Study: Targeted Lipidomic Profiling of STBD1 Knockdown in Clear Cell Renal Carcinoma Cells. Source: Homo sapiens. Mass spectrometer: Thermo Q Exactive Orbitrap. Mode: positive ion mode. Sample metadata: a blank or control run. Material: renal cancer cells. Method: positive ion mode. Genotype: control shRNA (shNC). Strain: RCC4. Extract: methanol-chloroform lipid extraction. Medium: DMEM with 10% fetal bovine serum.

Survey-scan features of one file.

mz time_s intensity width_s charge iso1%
462.8556 159 2.0e4 10 - -
298.3471 161 1.2e5 12 1 23
478.4391 161 6.8e4 13 1 36
819.6249 161 3.0e4 12 - -
825.6110 161 2.6e4 28 2 115
754.0680 161 2.2e4 22 - -
284.3314 163 1.9e5 10 1 19
862.6476 163 3.9e4 14 1 57
408.3953 163 2.5e4 10 - -
898.6580 163 2.0e4 27 2 89
452.3952 164 9.4e4 12 1 26
260.2375 164 3.7e4 8 - -
803.5976 164 3.3e4 30 2 89
457.3294 164 2.9e4 10 - -
605.1170 164 2.7e4 17 3 108
653.8152 164 2.0e4 20 3 141
717.1881 164 1.8e4 22 - -
372.3475 166 5.8e4 13 1 23
818.6214 166 5.6e4 13 - -
876.6443 166 2.7e4 31 2 91
590.4431 166 1.8e4 27 3 107
691.5300 168 2.5e5 8 1 44
353.2663 168 1.4e5 11 1 25
713.5120 168 1.1e5 8 1 43
690.5332 168 6.2e4 8 - -
724.5893 168 4.0e4 8 1 47
713.5844 168 3.1e4 8 - -
520.1714 168 3.0e4 8 - -
712.5152 168 2.8e4 7 - -
714.6090 168 2.8e4 7 - -
729.4859 168 2.7e4 7 - -
717.5481 168 2.0e4 7 - -
707.5040 168 2.0e4 7 - -
700.5904 168 1.8e4 7 - -
415.2360 169 8.5e4 11 - -
774.5946 169 7.2e4 13 1 40
256.2270 169 6.7e4 10 - -
686.5745 169 5.3e4 8 - -
391.3417 169 4.4e4 11 - -
278.2093 169 2.7e4 23 - -
